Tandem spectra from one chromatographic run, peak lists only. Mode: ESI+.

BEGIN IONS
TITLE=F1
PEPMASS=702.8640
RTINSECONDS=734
158.9624 25
226.8977 2
226.9491 100
227.9547 2
228.9510 2
244.9759 2
292.8974 2
294.9128 4
294.9397 8
300.3277 2
362.8739 1
362.9230 20
365.9406 1
430.9182 9
432.8780 3
432.9310 2
449.2029 2
493.8572 2
501.9866 1
515.4850 2
524.8215 1
563.5223 2
574.8978 1
579.7568 2
601.1996 1
664.6240 2
682.6400 1
685.2957 2
END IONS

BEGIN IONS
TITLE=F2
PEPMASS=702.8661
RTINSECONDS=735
158.9158 2
158.9633 21
184.0733 3
226.9163 3
226.9507 100
228.9482 2
246.1313 2
264.2709 3
271.8982 2
292.8715 2
294.9387 7
296.8674 2
296.9451 2
306.8922 2
338.2821 3
342.1877 2
362.9277 12
388.8493 2
430.3941 2
430.9109 8
431.9278 2
458.0400 3
499.9021 3
561.5077 6
563.4971 3
591.2684 2
622.0658 2
700.5424 2
END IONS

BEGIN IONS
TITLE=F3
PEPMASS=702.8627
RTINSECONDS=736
158.9406 6
158.9647 31
226.9488 100
232.8793 5
275.0072 5
294.9427 12
359.9041 4
360.9829 10
362.9253 17
363.4075 4
364.0369 5
430.8542 5
430.9135 10
435.3929 4
483.2571 5
498.8735 5
514.8170 7
523.6655 5
547.9485 4
548.1827 11
561.3621 7
565.5120 8
566.9556 6
590.7571 8
621.4444 9
641.3395 4
679.8121 4
700.4136 9
END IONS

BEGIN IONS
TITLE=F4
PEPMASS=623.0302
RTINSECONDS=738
145.0184 6
267.9488 9
269.9386 10
288.9414 9
291.9350 7
311.9434 6
329.9538 5
330.9544 8
331.9476 12
351.9595 9
353.9479 7
373.9672 6
374.0255 6
393.9645 27
413.9735 12
415.9806 18
435.9844 7
455.9666 5
455.9985 7
457.9823 6
476.0031 9
477.9877 21
478.9837 8
538.0084 7
540.0018 69
558.0153 25
621.4163 6
623.0344 100
END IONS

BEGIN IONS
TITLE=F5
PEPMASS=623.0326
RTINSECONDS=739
140.9059 6
167.9380 10
183.9515 6
185.9523 7
229.0330 6
245.9483 6
269.9397 7
269.9827 6
270.9161 6
309.9536 11
311.9480 9
314.7811 7
329.9925 7
331.9547 13
351.9710 14
393.9683 8
394.9526 7
413.9800 13
415.9664 13
455.9791 25
475.9919 17
477.9876 50
540.0058 100
541.0124 17
558.0117 25
559.0011 10
602.0355 9
623.0392 84
END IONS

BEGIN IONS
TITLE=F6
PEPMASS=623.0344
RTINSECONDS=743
168.0001 4
245.9362 6
267.9449 6
268.9928 7
269.9340 6
287.9517 6
289.9559 5
290.9233 6
291.9387 5
311.9449 5
331.9530 9
332.9388 5
351.9539 7
391.9803 8
393.9723 27
413.9666 9
415.9786 10
455.9870 25
457.9876 7
475.9939 21
477.9890 31
478.9900 9
493.9963 5
540.0053 77
541.0154 15
558.0219 28
559.0159 5
623.0328 100
END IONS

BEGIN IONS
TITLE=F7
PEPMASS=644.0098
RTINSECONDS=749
158.9255 18
164.8905 12
187.0025 12
200.8583 13
204.0325 17
204.9348 16
214.9180 17
219.0166 14
220.0730 13
248.8932 12
261.9418 12
264.8664 18
268.8709 11
310.0072 12
312.9097 12
315.8435 11
322.8232 12
344.9831 16
418.8520 12
488.7140 15
496.7439 12
503.0962 14
528.8917 11
548.2894 11
557.0792 15
562.0215 12
581.6266 11
644.0158 100
END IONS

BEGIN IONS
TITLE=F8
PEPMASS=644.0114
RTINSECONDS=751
133.9654 11
222.8596 9
228.9227 11
230.8933 11
238.8652 9
246.9051 9
263.9330 12
282.8714 9
324.2776 11
329.8940 9
342.8566 10
344.8750 12
381.7631 9
387.2805 9
398.2682 14
412.7386 9
433.7968 9
437.7691 14
448.7623 9
456.3430 15
467.1293 9
479.4012 15
508.8625 10
510.2582 9
545.6597 16
551.1639 9
595.1317 10
644.0020 100
END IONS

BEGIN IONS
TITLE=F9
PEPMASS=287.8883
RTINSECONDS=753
128.8688 11
156.8895 37
171.8715 17
172.8585 100
173.8592 14
174.8728 11
174.8979 23
178.8986 10
186.8963 17
190.8721 31
191.8750 15
192.8743 13
200.1233 11
200.8676 21
201.8687 19
202.8699 19
204.8784 12
206.8816 18
208.8804 35
218.8674 20
221.9341 11
224.9012 14
226.8912 46
230.8924 11
231.0089 10
243.9132 11
246.8545 19
285.7932 15
END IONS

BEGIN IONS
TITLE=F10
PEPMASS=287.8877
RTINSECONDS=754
128.8768 11
157.8749 12
164.9148 9
170.8651 20
171.8519 11
172.8601 100
173.8568 9
174.9009 9
174.9792 11
177.9773 11
190.8712 30
192.9061 16
194.8752 9
197.0135 12
197.8954 13
200.8684 11
201.8662 30
202.7639 9
203.8755 11
208.8822 37
210.9210 13
215.8886 13
226.8935 44
228.9405 9
230.8840 12
236.8752 20
246.8575 23
266.9055 11
END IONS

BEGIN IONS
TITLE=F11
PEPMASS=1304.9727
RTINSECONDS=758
259.8931 10
316.9063 15
324.9054 15
405.0560 11
586.7872 9
607.8248 10
611.8326 9
622.0223 14
642.6782 11
683.9677 10
685.9675 10
701.9581 100
702.9750 33
703.9526 31
711.8843 12
711.9546 37
713.9612 19
723.7642 11
724.9880 9
741.9780 9
771.9880 11
852.9271 11
1017.6840 10
1019.5659 10
1134.8683 14
1144.8551 20
1162.3856 12
1304.9672 41
END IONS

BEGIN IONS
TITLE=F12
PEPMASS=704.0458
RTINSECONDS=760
260.8977 9
263.0034 12
280.9694 9
284.9182 5
305.9441 7
334.9380 6
359.8604 8
389.7179 5
404.8505 6
423.0831 8
444.7299 5
454.8235 4
460.1657 8
466.7210 9
485.1441 8
488.7704 5
499.3674 11
570.6104 6
588.6393 6
590.3207 11
602.0703 10
622.0316 11
622.1479 5
644.0076 100
645.0128 16
688.0314 6
697.9550 5
699.9573 12
END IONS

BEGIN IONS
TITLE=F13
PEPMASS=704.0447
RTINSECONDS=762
123.9966 10
204.8856 10
230.8951 10
272.8056 9
302.8322 11
305.8352 11
349.8842 10
358.8606 13
422.8093 12
466.8124 12
478.8377 11
496.8812 13
520.7607 12
525.7530 9
528.6478 17
534.3182 11
540.0046 10
546.8853 16
557.1373 12
598.7250 12
607.6492 9
617.8787 9
638.7170 17
641.7040 10
644.0034 100
644.9969 13
650.6103 9
696.9670 9
END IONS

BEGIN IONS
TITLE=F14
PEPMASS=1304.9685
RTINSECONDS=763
234.0768 11
475.1439 7
550.2658 10
616.6309 8
619.9338 7
622.0155 25
623.0354 8
643.9954 18
683.9454 12
685.9581 6
701.9678 100
702.8629 9
702.9882 18
703.8165 7
703.9655 12
707.4947 5
711.9340 24
713.9731 8
790.6209 9
811.0181 13
866.0834 9
867.3841 6
877.4653 11
900.6023 6
904.6369 7
939.4770 11
1300.1711 10
1304.9624 17
END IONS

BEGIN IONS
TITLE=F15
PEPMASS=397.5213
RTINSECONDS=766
113.9646 62
114.9669 36
115.9584 100
133.9698 89
136.9503 32
175.9612 22
184.8757 20
189.0108 20
204.9527 29
241.0722 20
252.9277 20
256.9532 27
260.8755 23
269.9313 20
277.9561 37
280.8675 20
291.3330 20
309.8262 23
310.3121 32
310.9433 20
313.8481 20
318.9822 20
319.9749 23
331.9383 24
353.9635 20
355.1799 20
357.9825 30
371.9709 40
END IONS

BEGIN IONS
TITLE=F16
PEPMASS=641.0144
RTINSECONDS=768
205.9823 25
214.9135 40
276.8974 25
279.0246 17
308.8853 25
343.7782 12
363.0551 30
363.8711 17
390.8705 15
433.8918 50
448.2084 13
452.1365 12
453.1830 21
477.6741 19
481.6826 20
508.9835 30
511.7866 19
518.3962 43
533.8370 25
540.1319 27
546.2090 21
556.7535 15
601.9382 26
602.0306 100
603.0328 22
END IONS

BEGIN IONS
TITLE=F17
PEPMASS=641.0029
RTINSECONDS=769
175.0344 44
214.9149 44
260.8859 31
281.0502 37
322.8451 23
348.9384 21
368.9358 30
371.8900 26
409.6709 27
414.9503 30
416.8346 24
432.8824 59
457.7622 21
476.6920 22
481.9477 44
499.2534 29
524.2100 71
534.9736 36
541.9472 47
557.6700 26
558.7465 24
564.0621 37
600.1477 31
602.0284 100
603.0305 26
620.1526 26
620.7668 36
622.0444 38
END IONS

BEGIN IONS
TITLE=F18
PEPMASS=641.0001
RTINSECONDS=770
145.0885 46
248.8723 54
298.8882 38
329.2069 47
354.9288 65
372.9001 100
387.7995 49
405.1261 36
406.8487 42
435.7562 51
444.8829 36
450.9431 52
458.8242 59
481.7155 29
485.7673 49
488.2596 50
490.1145 46
518.7098 48
525.4536 37
534.8529 46
554.4191 38
582.6160 42
602.0162 69
602.1178 35
603.0024 47
604.0229 42
618.9267 45
623.0359 49
END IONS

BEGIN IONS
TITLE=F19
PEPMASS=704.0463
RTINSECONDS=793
214.9186 12
311.9688 8
338.8552 11
389.0634 8
456.9866 8
470.9013 10
524.7565 10
536.1266 13
539.9987 11
569.9493 11
575.9482 10
582.0331 8
592.7278 16
600.5624 6
602.0510 12
614.7305 5
622.0214 6
640.0038 6
643.9525 9
644.0060 100
645.0070 12
677.9667 12
685.9817 17
694.9635 5
END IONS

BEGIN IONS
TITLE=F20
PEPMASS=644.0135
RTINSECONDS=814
177.0642 6
198.0105 7
316.8315 13
439.0110 11
476.8924 7
525.9270 6
527.1567 11
527.9795 8
597.0027 4
644.0175 100
END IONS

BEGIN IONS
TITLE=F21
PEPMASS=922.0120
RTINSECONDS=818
271.2056 5
285.1416 22
297.2423 20
304.9988 16
422.0170 15
444.8702 14
472.7109 12
533.0267 7
573.6436 16
578.1074 10
589.1541 14
621.6965 11
622.0361 20
643.9404 12
652.8007 11
666.5700 17
681.8832 14
691.6323 14
696.1232 10
697.9543 15
827.6415 12
829.6812 7
913.8823 7
922.0139 100
END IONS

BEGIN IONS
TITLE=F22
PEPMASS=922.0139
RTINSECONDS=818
174.9814 16
346.9803 8
418.1668 11
447.9836 11
622.0160 24
622.0866 5
644.0063 20
677.9755 11
715.9417 5
729.9224 12
731.9712 9
740.0757 8
746.0232 12
762.6287 8
789.9418 9
839.8593 17
922.0153 100
END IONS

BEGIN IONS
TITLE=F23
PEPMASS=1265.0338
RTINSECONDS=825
323.2665 8
588.9482 10
612.7609 7
622.0341 8
644.0082 100
644.6046 4
644.8137 8
645.0206 38
645.0645 12
646.0265 9
686.0395 9
709.2126 10
758.6107 10
869.6293 4
869.8715 4
1064.3595 7
1104.5342 4
1224.5315 11
END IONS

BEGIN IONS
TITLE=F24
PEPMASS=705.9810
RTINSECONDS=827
349.9644 10
373.9581 14
391.0811 8
449.9108 7
482.9046 10
507.8057 11
542.0359 8
558.0162 7
561.9954 6
569.1346 6
573.9561 7
582.0292 18
583.0142 11
602.0174 18
603.0215 25
610.8351 9
621.0126 9
623.0703 11
643.9628 17
644.0106 100
645.0196 10
646.0263 17
705.9888 46
END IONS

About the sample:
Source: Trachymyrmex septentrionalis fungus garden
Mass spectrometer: maXis
Study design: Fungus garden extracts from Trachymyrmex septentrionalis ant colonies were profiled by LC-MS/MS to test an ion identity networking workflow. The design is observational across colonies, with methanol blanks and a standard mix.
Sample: extract: dichloromethane-methanol 2:1; latitude and longitude as deposited: 39.71 N, 74.56 W; material: fungus garden; method: reverse phase C18, ESI positive, maXis Q-TOF
Dataset: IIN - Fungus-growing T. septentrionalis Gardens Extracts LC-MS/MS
